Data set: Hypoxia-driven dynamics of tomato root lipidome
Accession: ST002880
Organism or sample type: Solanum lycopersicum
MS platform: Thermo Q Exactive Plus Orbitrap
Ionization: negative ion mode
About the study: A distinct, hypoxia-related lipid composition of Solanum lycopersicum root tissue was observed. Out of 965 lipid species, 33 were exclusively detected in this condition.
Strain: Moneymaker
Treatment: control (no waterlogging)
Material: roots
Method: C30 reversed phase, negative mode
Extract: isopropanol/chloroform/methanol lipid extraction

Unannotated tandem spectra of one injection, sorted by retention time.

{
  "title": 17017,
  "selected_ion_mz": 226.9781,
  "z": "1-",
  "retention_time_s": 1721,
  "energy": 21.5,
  "mz": [112.984,68.994],
  "ab": [100.0,8.0]
}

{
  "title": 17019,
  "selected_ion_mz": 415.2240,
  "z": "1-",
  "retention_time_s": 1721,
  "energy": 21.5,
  "mz": [112.985,391.318,224.032,189.869,177.786,63.974,143.861,169.071,147.918],
  "ab": [100.0,64.3,60.5,59.7,58.4,57.0,56.3,55.9,54.7]
}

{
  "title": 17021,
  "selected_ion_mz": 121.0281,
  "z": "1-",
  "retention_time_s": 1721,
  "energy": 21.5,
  "mz": [121.028,94.028,61.987,54.913],
  "ab": [100.0,5.4,2.5,2.0]
}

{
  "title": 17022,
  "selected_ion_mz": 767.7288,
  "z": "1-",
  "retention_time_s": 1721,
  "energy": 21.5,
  "mz": [767.729,723.741,71.099,489.384,302.671,151.965,53.928,56.984],
  "ab": [100.0,5.0,3.0,0.8,0.6,0.6,0.6,0.5]
}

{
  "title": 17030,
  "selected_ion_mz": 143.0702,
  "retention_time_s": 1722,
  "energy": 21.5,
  "mz": [61.987,113.925,143.070,98.937,52.990,56.940,105.028,90.042,60.028],
  "ab": [100.0,84.0,81.7,38.5,31.6,30.5,28.8,28.4,25.2]
}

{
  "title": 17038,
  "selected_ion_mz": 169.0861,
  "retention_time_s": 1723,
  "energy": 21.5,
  "mz": [125.096,169.086,134.864,125.059,97.064,71.049,132.867,71.012,123.080,56.002,89.867,89.052,53.991],
  "ab": [100.0,37.6,12.9,9.5,7.2,6.9,5.2,3.3,2.8,2.5,2.2,2.1,2.1]
}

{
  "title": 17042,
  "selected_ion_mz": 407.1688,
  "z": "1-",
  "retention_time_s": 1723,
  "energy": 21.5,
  "mz": [112.984,68.994,241.041,58.955,360.760],
  "ab": [100.0,10.1,3.2,3.0,3.0]
}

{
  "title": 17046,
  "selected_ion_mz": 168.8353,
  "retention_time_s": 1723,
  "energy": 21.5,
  "mz": [125.096,168.835,70.900,125.060,71.049,134.864,97.064,123.080,83.049,55.018],
  "ab": [100.0,79.7,12.8,9.6,9.3,5.5,5.4,4.0,3.7,2.4]
}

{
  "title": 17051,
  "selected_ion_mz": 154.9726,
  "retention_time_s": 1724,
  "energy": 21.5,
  "mz": [112.984,60.986,68.994,58.990,154.972],
  "ab": [100.0,27.9,18.2,12.0,2.5]
}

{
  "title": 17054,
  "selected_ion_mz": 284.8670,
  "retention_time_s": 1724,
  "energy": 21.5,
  "mz": [252.877,158.889,112.984,284.866],
  "ab": [100.0,11.5,10.9,4.3]
}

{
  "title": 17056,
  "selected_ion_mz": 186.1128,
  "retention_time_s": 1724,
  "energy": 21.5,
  "mz": [186.113,125.096,158.892,142.897,169.086,139.888,141.904,127.888,143.070,115.919,112.984,125.059,168.101,97.064],
  "ab": [100.0,62.2,19.3,14.7,2.4,1.8,1.8,1.7,1.6,1.5,1.5,1.4,1.3,1.2]
}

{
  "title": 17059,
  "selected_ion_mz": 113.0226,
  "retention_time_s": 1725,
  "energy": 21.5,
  "mz": [68.994],
  "ab": [100.0]
}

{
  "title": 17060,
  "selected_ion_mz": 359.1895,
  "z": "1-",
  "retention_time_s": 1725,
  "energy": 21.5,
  "mz": [112.984,233.166,295.183,91.020,191.817,222.878,183.057,307.696],
  "ab": [100.0,96.8,60.4,46.2,42.2,36.4,36.1,34.7]
}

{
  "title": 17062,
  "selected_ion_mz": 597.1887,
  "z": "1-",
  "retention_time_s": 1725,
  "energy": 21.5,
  "mz": [158.974,115.919,100.932,112.984,265.882,475.125,236.017,583.427,545.704,160.950,91.993],
  "ab": [100.0,46.9,15.6,14.8,4.2,3.4,3.3,3.3,3.3,3.1,2.8]
}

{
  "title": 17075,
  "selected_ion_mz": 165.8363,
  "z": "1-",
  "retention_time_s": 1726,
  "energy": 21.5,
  "mz": [165.836,122.060,149.009,61.997],
  "ab": [100.0,2.7,2.1,1.6]
}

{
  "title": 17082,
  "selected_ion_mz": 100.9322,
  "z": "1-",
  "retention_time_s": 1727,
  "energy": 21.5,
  "mz": [100.932,57.033],
  "ab": [100.0,2.7]
}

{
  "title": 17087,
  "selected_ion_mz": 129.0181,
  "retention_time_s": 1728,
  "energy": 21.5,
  "mz": [85.028,129.018,61.987,101.023,89.117],
  "ab": [100.0,60.4,35.9,31.2,11.5]
}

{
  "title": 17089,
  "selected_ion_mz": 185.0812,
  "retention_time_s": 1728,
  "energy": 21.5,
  "mz": [156.894,140.899,141.091,185.081,125.096,138.889,123.080,139.888,97.064,167.070,112.984,127.888,140.867,157.085,115.919,75.021],
  "ab": [100.0,66.4,50.6,39.4,20.7,6.7,5.9,5.9,4.9,4.6,3.4,3.3,3.3,3.1,2.8,2.4]
}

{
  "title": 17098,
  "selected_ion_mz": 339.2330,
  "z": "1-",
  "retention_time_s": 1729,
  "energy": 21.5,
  "mz": [339.233,163.111],
  "ab": [100.0,3.5]
}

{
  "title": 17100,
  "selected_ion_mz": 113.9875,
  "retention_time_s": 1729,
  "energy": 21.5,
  "mz": [68.994,69.998,113.988,97.930,59.049,57.033,70.028],
  "ab": [100.0,79.5,15.3,3.6,3.4,3.4,2.3]
}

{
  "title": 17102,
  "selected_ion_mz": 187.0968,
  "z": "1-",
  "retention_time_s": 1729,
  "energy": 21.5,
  "mz": [187.097,125.096,159.893,158.892,143.898,142.897,115.919,99.924,126.099,169.086,57.974,143.070,59.012,116.928,142.943],
  "ab": [100.0,50.5,21.5,18.4,12.1,11.6,3.2,2.7,2.5,2.2,2.1,1.8,1.6,1.5,1.2]
}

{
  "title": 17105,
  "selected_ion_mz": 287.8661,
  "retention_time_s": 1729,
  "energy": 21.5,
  "mz": [255.876,161.888,255.849,287.867,112.984],
  "ab": [100.0,11.8,3.2,2.8,2.6]
}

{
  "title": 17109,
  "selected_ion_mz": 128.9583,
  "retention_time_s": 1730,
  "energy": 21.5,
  "mz": [85.028,101.023,61.987,71.075,99.925],
  "ab": [100.0,32.9,27.3,14.3,14.1]
}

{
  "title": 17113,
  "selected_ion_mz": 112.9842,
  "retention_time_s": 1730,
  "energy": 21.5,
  "mz": [68.994,112.984,59.049],
  "ab": [100.0,9.2,2.2]
}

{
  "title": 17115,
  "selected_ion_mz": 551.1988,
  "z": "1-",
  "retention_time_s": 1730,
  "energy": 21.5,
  "mz": [112.984,68.994],
  "ab": [100.0,11.3]
}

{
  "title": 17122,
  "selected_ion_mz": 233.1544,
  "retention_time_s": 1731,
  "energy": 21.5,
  "mz": [233.152,138.999,112.984,201.940,188.941,200.940,137.003,200.866,159.065,201.864,97.064,158.892,176.942,144.951,157.884,189.938,159.893,83.048],
  "ab": [100.0,36.1,15.7,10.0,7.9,6.2,3.7,3.3,2.1,2.1,2.0,1.9,1.8,1.8,1.4,1.3,1.3,1.2]
}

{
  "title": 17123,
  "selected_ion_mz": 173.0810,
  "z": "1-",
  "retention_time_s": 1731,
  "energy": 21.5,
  "mz": [173.081,111.080,129.878,112.984,78.953,129.091,76.957,99.924,129.054,59.012,127.111,61.987,145.086,112.084,93.934,57.988],
  "ab": [100.0,59.5,15.3,14.8,6.2,4.6,4.4,4.2,3.9,3.7,2.8,2.5,2.1,1.9,1.7,1.6]
}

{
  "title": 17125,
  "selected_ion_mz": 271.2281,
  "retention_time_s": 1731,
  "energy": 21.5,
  "mz": [112.984,271.228,134.894,68.994,238.868,226.978],
  "ab": [100.0,69.6,3.1,3.0,2.6,2.6]
}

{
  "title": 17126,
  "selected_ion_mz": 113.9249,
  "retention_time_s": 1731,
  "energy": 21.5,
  "mz": [68.994,69.998,113.925,59.049,57.033,97.929],
  "ab": [100.0,92.6,26.9,5.6,3.8,3.5]
}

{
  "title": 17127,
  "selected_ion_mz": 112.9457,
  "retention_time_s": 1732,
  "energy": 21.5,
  "mz": [68.994,59.049],
  "ab": [100.0,2.1]
}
